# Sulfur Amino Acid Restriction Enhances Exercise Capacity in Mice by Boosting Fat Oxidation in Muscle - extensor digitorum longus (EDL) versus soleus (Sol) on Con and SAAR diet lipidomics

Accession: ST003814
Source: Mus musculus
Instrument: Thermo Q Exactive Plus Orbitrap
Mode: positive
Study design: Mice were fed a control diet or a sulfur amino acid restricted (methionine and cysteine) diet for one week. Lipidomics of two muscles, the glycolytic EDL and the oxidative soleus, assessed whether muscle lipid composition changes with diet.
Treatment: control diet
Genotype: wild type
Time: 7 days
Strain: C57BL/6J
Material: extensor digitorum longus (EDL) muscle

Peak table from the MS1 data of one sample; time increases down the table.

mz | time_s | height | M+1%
458.347 | 1197 | 2.5e5 | -
770.747 | 1197 | 2.5e5 | -
732.661 | 1197 | 2.2e5 | -
522.327 | 1197 | 1.8e5 | -
857.757 | 1199 | 8.9e5 | 69
916.813 | 1199 | 6.0e5 | -
570.457 | 1199 | 2.5e5 | -
504.352 | 1199 | 2.3e5 | -
939.812 | 1200 | 1.5e6 | 80
873.966 | 1200 | 1.4e6 | -
578.522 | 1200 | 1.1e6 | -
974.872 | 1200 | 9.5e5 | 69
988.853 | 1200 | 5.4e5 | 96
702.649 | 1200 | 5.2e5 | -
552.607 | 1200 | 4.6e5 | -
801.762 | 1200 | 3.1e5 | -
385.328 | 1200 | 2.6e5 | -
875.615 | 1202 | 1.1e6 | 63
873.952 | 1202 | 8.5e5 | -
665.596 | 1202 | 7.9e5 | -
994.878 | 1202 | 5.0e5 | 78
895.713 | 1202 | 2.2e5 | -
975.817 | 1203 | 8.2e5 | -
998.871 | 1203 | 2.2e5 | -
879.799 | 1204 | 5.3e5 | -
788.752 | 1204 | 4.6e5 | -
921.612 | 1204 | 3.8e5 | 72
339.288 | 1204 | 2.1e5 | -
965.827 | 1206 | 1.4e6 | 66
941.827 | 1206 | 1.3e6 | -
972.857 | 1206 | 1.2e6 | 76
899.935 | 1206 | 9.1e5 | -
763.670 | 1206 | 6.9e5 | 48
921.728 | 1206 | 3.5e5 | -
775.738 | 1206 | 2.2e5 | -
460.326 | 1206 | 2.0e5 | -
562.357 | 1206 | 1.9e5 | -
424.362 | 1206 | 1.9e5 | -
566.623 | 1207 | 8.1e5 | 45
936.801 | 1207 | 7.3e5 | -
549.596 | 1207 | 6.1e5 | 33
805.856 | 1207 | 2.7e5 | -
880.775 | 1207 | 2.6e5 | -
974.816 | 1209 | 1.3e6 | -
883.774 | 1209 | 8.4e5 | 58
902.663 | 1209 | 5.6e5 | -
790.871 | 1209 | 4.7e5 | 57
896.828 | 1210 | 3.1e5 | -
962.817 | 1210 | 3.1e5 | -
735.777 | 1210 | 2.0e5 | -
996.895 | 1211 | 6.7e5 | 56
829.725 | 1211 | 5.0e5 | 53
867.819 | 1211 | 3.6e5 | -
897.831 | 1211 | 3.3e5 | -
824.011 | 1211 | 2.2e5 | -
866.799 | 1211 | 2.0e5 | -
754.767 | 1211 | 1.9e5 | -
503.387 | 1211 | 1.9e5 | -
377.195 | 1211 | 1.9e5 | -
563.612 | 1213 | 2.9e5 | -
931.770 | 1213 | 2.6e5 | -
892.832 | 1214 | 1.5e6 | 65
922.842 | 1214 | 1.2e6 | 75
950.868 | 1214 | 4.5e5 | 82
961.859 | 1214 | 3.2e5 | -
832.774 | 1214 | 3.2e5 | -
907.793 | 1214 | 2.7e5 | -
313.273 | 1214 | 1.9e5 | -
855.739 | 1216 | 1.5e6 | 51
849.994 | 1216 | 6.7e5 | 65
938.817 | 1216 | 6.0e5 | -
833.758 | 1216 | 4.7e5 | 71
964.851 | 1216 | 4.7e5 | 60
851.570 | 1216 | 4.5e5 | 58
851.591 | 1216 | 3.0e5 | -
728.702 | 1216 | 2.3e5 | -
393.290 | 1216 | 2.2e5 | -
605.500 | 1216 | 2.1e5 | -
714.618 | 1217 | 6.7e5 | 49
549.487 | 1217 | 2.3e5 | -
871.714 | 1217 | 2.3e5 | -
770.747 | 1217 | 2.1e5 | -
663.639 | 1217 | 1.9e5 | -
732.660 | 1217 | 1.9e5 | -
948.858 | 1218 | 1.2e6 | 65
984.876 | 1218 | 1.0e6 | -
986.873 | 1218 | 2.3e5 | -
646.010 | 1218 | 1.9e5 | -
881.755 | 1220 | 1.6e6 | 86
875.969 | 1220 | 8.5e5 | -
976.886 | 1220 | 5.7e5 | 73
859.775 | 1220 | 5.6e5 | -
918.829 | 1220 | 3.7e5 | -
877.625 | 1221 | 9.1e5 | 56
942.829 | 1221 | 6.6e5 | -
666.598 | 1221 | 3.5e5 | -
990.868 | 1221 | 3.5e5 | 72
933.828 | 1221 | 3.0e5 | -
831.774 | 1221 | 2.2e5 | -
742.670 | 1223 | 1.1e6 | 54
